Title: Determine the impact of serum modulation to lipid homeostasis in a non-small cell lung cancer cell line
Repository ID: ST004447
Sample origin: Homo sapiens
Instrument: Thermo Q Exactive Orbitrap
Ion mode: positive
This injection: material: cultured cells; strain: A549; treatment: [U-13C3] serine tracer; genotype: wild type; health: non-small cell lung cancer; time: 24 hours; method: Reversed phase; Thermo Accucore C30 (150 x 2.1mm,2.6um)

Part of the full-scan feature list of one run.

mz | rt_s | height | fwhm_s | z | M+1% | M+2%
390.276 | 1100 | 1.4e5 | 5 | - | - | -
484.450 | 1100 | 1.2e5 | 3 | - | - | -
939.820 | 1100 | 4.0e5 | 6 | 1 | 64 | -
764.555 | 1100 | 3.4e5 | 11 | - | - | -
755.577 | 1100 | 1.6e5 | 3 | - | - | -
267.171 | 1100 | 1.4e5 | 12 | - | - | -
795.509 | 1100 | 1.3e5 | 3 | - | - | -
708.686 | 1100 | 1.3e5 | 5 | - | - | -
956.846 | 1101 | 7.3e5 | 5 | 1 | 63 | 26
356.068 | 1101 | 1.7e5 | 13 | - | - | -
806.544 | 1101 | 1.5e5 | 4 | - | - | -
1397.014 | 1102 | 1.7e5 | 5 | - | - | -
841.568 | 1102 | 1.5e5 | 5 | - | - | -
429.088 | 1102 | 5.7e5 | 9 | - | - | -
804.589 | 1102 | 4.5e5 | 10 | 1 | 42 | -
651.144 | 1102 | 4.0e5 | 7 | 1 | 54 | -
982.255 | 1102 | 3.1e5 | 14 | 1 | 77 | -
824.538 | 1102 | 2.1e5 | 3 | - | - | -
753.587 | 1102 | 2.1e5 | 3 | - | - | -
560.500 | 1102 | 1.8e5 | 3 | - | - | -
431.084 | 1102 | 1.5e5 | 5 | - | - | -
243.312 | 1102 | 1.1e5 | 3 | - | - | -
572.487 | 1102 | 1.1e5 | 7 | - | - | -
707.577 | 1103 | 3.4e5 | 3 | - | - | -
790.587 | 1103 | 2.7e5 | 27 | - | - | -
243.309 | 1103 | 2.3e5 | 6 | - | - | -
746.059 | 1103 | 1.9e5 | 3 | - | - | -
367.268 | 1103 | 1.2e5 | 9 | - | - | -
932.621 | 1103 | 5.4e5 | 4 | 1 | 68 | -
817.567 | 1103 | 4.2e5 | 18 | - | - | -
1149.848 | 1103 | 3.6e5 | 6 | 2 | 133 | -
523.518 | 1103 | 3.3e5 | 3 | - | - | -
1125.345 | 1103 | 2.3e5 | 4 | - | - | -
1134.335 | 1103 | 2.2e5 | 4 | - | - | -
612.161 | 1103 | 1.4e5 | 9 | - | - | -
806.604 | 1104 | 4.5e5 | 6 | - | - | -
1298.096 | 1104 | 2.6e5 | 5 | - | - | -
665.582 | 1104 | 2.0e5 | 3 | - | - | -
522.514 | 1104 | 5.7e5 | 6 | - | - | -
772.610 | 1104 | 4.4e5 | 8 | - | - | -
498.363 | 1104 | 3.8e5 | 988 | - | - | -
912.646 | 1104 | 3.3e5 | 9 | - | - | -
832.239 | 1104 | 3.0e5 | 22 | - | - | -
760.839 | 1104 | 2.9e5 | 5 | - | - | -
761.811 | 1104 | 2.7e5 | 3 | - | - | -
760.295 | 1104 | 1.9e5 | 3 | - | - | -
220.061 | 1104 | 1.7e5 | 11 | - | - | -
559.507 | 1104 | 1.4e5 | 6 | - | - | -
468.389 | 1104 | 1.3e5 | 12 | - | - | -
541.528 | 1105 | 3.3e5 | 6 | - | - | -
220.841 | 1105 | 3.1e5 | 10 | - | - | -
760.027 | 1105 | 2.9e5 | 6 | - | - | -
538.160 | 1105 | 1.5e5 | 4 | - | - | -
401.074 | 1105 | 1.3e5 | 9 | - | - | -
629.549 | 1105 | 4.2e5 | 7 | - | - | -
1299.095 | 1105 | 3.8e5 | 6 | 1 | 65 | -
780.058 | 1105 | 3.7e5 | 5 | - | - | -
630.553 | 1105 | 3.3e5 | 5 | - | - | -
585.522 | 1105 | 3.2e5 | 7 | - | - | -
761.145 | 1105 | 3.0e5 | 7 | - | - | -
757.622 | 1105 | 2.4e5 | 7 | - | - | -
690.194 | 1105 | 2.2e5 | 15 | - | - | -
655.563 | 1105 | 1.6e5 | 5 | - | - | -
783.065 | 1106 | 6.1e5 | 13 | - | - | -
760.317 | 1106 | 3.5e5 | 5 | - | - | -
756.588 | 1106 | 3.0e5 | 16 | - | - | -
1141.874 | 1106 | 2.8e5 | 4 | - | - | -
889.580 | 1106 | 2.7e5 | 5 | - | - | -
760.867 | 1106 | 2.7e5 | 5 | - | - | -
586.525 | 1106 | 2.1e5 | 9 | - | - | -
219.282 | 1106 | 1.6e5 | 9 | - | - | -
998.681 | 1107 | 6.1e5 | 9 | - | - | -
220.058 | 1107 | 5.6e5 | 10 | - | - | -
1139.859 | 1107 | 3.8e5 | 6 | 2 | 92 | -
913.648 | 1107 | 2.5e5 | 6 | - | - | -
747.604 | 1107 | 1.5e5 | 5 | - | - | -
1331.154 | 1108 | 7.0e5 | 5 | 1 | 78 | -
802.622 | 1108 | 5.2e5 | 11 | - | - | -
1141.377 | 1108 | 3.0e5 | 5 | - | - | -
761.366 | 1108 | 2.9e5 | 10 | - | - | -
760.904 | 1108 | 2.0e5 | 6 | - | - | -
773.079 | 1108 | 6.9e5 | 9 | - | - | -
999.684 | 1108 | 4.1e5 | 10 | - | - | -
614.446 | 1108 | 3.3e5 | 23 | - | - | -
760.019 | 1108 | 2.6e5 | 5 | - | - | -
496.274 | 1108 | 1.4e5 | 7 | - | - | -
760.808 | 1109 | 5.5e5 | 8 | - | - | -
850.554 | 1109 | 5.4e5 | 14 | - | - | -
521.439 | 1109 | 4.6e5 | 12 | - | - | -
535.557 | 1109 | 2.1e5 | 5 | - | - | -
350.325 | 1109 | 1.5e5 | 11 | - | - | -
796.075 | 1109 | 4.6e5 | 15 | - | - | -
454.336 | 1109 | 2.0e5 | 7 | - | - | -
475.414 | 1109 | 1.9e5 | 5 | - | - | -
202.259 | 1109 | 1.7e5 | 10 | - | - | -
271.311 | 1109 | 1.1e5 | 3 | - | - | -
1175.361 | 1110 | 7.0e5 | 6 | 2 | 98 | -
806.605 | 1110 | 4.1e5 | 18 | - | - | -
570.571 | 1110 | 3.1e5 | 5 | - | - | -
594.563 | 1110 | 1.1e5 | 7 | - | - | -
